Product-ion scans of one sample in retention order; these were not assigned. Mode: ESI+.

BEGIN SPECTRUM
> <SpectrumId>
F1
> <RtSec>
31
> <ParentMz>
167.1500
84.959 <100.0%>
167.154 <36.5%>
102.970 <25.2%>
120.980 <15.4%>
143.996 <7.4%>
END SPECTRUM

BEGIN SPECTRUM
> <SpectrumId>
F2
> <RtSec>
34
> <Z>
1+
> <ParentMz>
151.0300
128.019 <100.0%>
100.024 <50.4%>
105.003 <27.3%>
146.029 <14.8%>
118.034 <12.9%>
110.008 <10.8%>
86.992 <10.5%>
82.014 <9.4%>
123.013 <4.7%>
END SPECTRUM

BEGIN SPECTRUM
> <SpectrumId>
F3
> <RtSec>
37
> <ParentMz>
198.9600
80.948 <100.0%>
134.972 <78.9%>
116.961 <62.6%>
90.976 <55.6%>
125.002 <54.7%>
82.945 <42.9%>
100.075 <30.9%>
175.996 <27.9%>
158.002 <27.6%>
106.991 <22.9%>
176.013 <20.4%>
75.935 <9.6%>
152.982 <8.7%>
97.007 <7.0%>
175.961 <6.4%>
93.946 <5.9%>
106.876 <4.1%>
END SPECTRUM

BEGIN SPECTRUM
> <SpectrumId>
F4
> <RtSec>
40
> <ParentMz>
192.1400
192.137 <100.0%>
133.064 <59.9%>
128.019 <19.6%>
105.069 <16.7%>
146.029 <4.0%>
100.024 <3.0%>
END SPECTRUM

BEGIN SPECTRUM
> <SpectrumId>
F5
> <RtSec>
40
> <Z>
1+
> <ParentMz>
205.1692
205.169 <100.0%>
128.950 <15.8%>
146.961 <11.9%>
135.970 <5.5%>
105.934 <3.7%>
149.960 <3.0%>
125.960 <2.7%>
123.945 <2.7%>
150.013 <1.3%>
181.973 <1.2%>
113.963 <1.2%>
88.968 <1.1%>
167.970 <1.0%>
149.023 <1.0%>
172.975 <0.9%>
90.976 <0.9%>
107.949 <0.8%>
175.122 <0.7%>
202.100 <0.7%>
176.971 <0.7%>
158.829 <0.7%>
149.940 <0.6%>
END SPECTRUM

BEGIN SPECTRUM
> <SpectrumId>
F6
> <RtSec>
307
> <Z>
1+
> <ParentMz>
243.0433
197.011 <100.0%>
215.022 <42.6%>
179.001 <12.3%>
220.027 <8.6%>
END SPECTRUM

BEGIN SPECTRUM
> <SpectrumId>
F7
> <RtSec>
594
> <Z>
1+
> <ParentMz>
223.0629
223.062 <100.0%>
158.972 <69.4%>
140.961 <56.5%>
112.966 <56.3%>
130.977 <23.2%>
117.945 <8.1%>
209.010 <7.7%>
181.988 <7.4%>
96.971 <6.6%>
77.979 <4.7%>
END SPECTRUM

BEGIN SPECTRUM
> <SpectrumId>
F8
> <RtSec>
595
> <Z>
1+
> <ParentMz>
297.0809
283.029 <100.0%>
279.229 <50.8%>
90.976 <46.9%>
80.948 <39.4%>
95.049 <37.3%>
82.945 <29.0%>
95.085 <28.0%>
221.190 <25.1%>
END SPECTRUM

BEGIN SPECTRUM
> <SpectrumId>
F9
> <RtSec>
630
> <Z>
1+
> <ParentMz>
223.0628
223.063 <100.0%>
112.966 <75.7%>
140.961 <54.1%>
158.972 <41.3%>
125.847 <8.5%>
91.912 <8.4%>
END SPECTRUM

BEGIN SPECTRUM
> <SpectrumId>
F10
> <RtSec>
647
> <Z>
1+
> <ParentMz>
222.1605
222.161 <100.0%>
207.137 <98.7%>
111.968 <22.7%>
157.973 <20.0%>
139.963 <18.8%>
88.952 <4.5%>
END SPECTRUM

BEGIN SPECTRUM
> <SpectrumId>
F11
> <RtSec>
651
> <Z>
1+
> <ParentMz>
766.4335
237.111 <100.0%>
293.173 <43.8%>
209.116 <38.5%>
731.397 <17.5%>
439.232 <13.0%>
181.048 <11.5%>
191.106 <6.6%>
END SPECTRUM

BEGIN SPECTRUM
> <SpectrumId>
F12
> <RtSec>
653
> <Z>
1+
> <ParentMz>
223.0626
223.063 <100.0%>
112.966 <16.7%>
158.972 <16.5%>
140.961 <9.9%>
207.032 <9.8%>
209.011 <7.2%>
91.057 <4.2%>
91.914 <3.0%>
192.978 <2.3%>
117.945 <1.8%>
150.961 <1.7%>
END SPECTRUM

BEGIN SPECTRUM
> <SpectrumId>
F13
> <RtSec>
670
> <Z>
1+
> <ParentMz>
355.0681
91.057 <100.0%>
285.008 <75.6%>
355.069 <57.9%>
268.977 <23.6%>
303.019 <18.6%>
114.073 <8.4%>
END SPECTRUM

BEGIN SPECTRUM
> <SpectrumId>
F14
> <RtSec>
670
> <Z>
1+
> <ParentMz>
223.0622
223.063 <100.0%>
207.030 <8.1%>
91.057 <7.8%>
209.011 <6.2%>
158.971 <5.9%>
112.966 <4.5%>
140.961 <2.6%>
190.999 <1.9%>
210.989 <1.6%>
216.107 <1.3%>
192.980 <1.3%>
75.026 <1.2%>
83.924 <1.1%>
END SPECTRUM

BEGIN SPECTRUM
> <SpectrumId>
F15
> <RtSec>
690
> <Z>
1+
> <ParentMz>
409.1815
172.115 <100.0%>
116.052 <60.5%>
204.087 <18.1%>
END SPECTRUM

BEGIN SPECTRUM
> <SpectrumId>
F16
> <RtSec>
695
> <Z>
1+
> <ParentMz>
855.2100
91.057 <100.0%>
357.067 <55.1%>
287.007 <37.2%>
356.068 <34.5%>
301.059 <32.6%>
358.068 <32.1%>
300.059 <31.3%>
299.059 <30.8%>
361.026 <29.1%>
355.068 <29.1%>
285.009 <24.9%>
359.026 <21.1%>
93.054 <19.9%>
360.027 <19.5%>
167.055 <18.5%>
359.066 <18.3%>
373.098 <15.6%>
362.026 <15.1%>
363.025 <14.6%>
149.044 <14.4%>
302.058 <14.2%>
225.042 <8.3%>
END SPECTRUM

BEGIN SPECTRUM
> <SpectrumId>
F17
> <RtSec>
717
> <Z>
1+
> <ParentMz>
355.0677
91.057 <100.0%>
285.008 <72.8%>
355.069 <64.1%>
268.976 <20.9%>
303.018 <16.8%>
114.073 <7.1%>
END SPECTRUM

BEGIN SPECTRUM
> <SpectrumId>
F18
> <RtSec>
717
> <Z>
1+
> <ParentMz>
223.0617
223.062 <100.0%>
140.961 <94.4%>
158.971 <39.7%>
112.966 <33.3%>
91.911 <24.5%>
161.014 <22.2%>
117.945 <20.1%>
105.045 <18.2%>
87.115 <17.3%>
END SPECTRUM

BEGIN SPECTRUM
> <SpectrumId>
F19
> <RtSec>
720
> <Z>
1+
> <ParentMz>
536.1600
299.060 <100.0%>
167.055 <30.1%>
344.975 <14.6%>
91.057 <13.3%>
149.044 <12.3%>
281.049 <10.2%>
415.036 <9.0%>
359.027 <9.0%>
239.094 <7.3%>
283.029 <6.8%>
225.042 <4.3%>
END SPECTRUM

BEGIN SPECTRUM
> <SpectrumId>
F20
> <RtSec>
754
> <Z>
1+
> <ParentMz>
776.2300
299.060 <100.0%>
355.069 <95.1%>
91.057 <89.5%>
285.008 <72.3%>
359.027 <67.5%>
223.063 <31.2%>
225.042 <29.2%>
167.055 <29.1%>
371.100 <28.1%>
429.087 <22.7%>
268.977 <17.8%>
373.080 <13.4%>
149.044 <12.6%>
303.018 <11.1%>
281.050 <10.1%>
227.021 <8.1%>
283.029 <7.1%>
342.996 <6.7%>
297.081 <6.6%>
114.073 <6.3%>
344.976 <6.1%>
239.094 <5.7%>
END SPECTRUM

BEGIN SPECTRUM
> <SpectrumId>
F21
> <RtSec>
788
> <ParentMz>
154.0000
101.011 <100.0%>
90.000 <40.0%>
99.006 <27.5%>
89.002 <24.2%>
113.016 <22.6%>
119.957 <19.3%>
117.959 <18.2%>
98.007 <16.8%>
110.016 <15.8%>
112.966 <14.3%>
130.988 <12.2%>
137.967 <10.7%>
112.978 <9.9%>
135.970 <9.7%>
130.966 <9.2%>
148.976 <8.9%>
102.010 <8.1%>
112.018 <7.8%>
95.060 <4.7%>
89.962 <4.5%>
109.076 <4.3%>
142.973 <4.2%>
END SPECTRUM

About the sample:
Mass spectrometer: Q Exactive
Run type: blank
Method: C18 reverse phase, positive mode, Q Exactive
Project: Soil DOM
Tags: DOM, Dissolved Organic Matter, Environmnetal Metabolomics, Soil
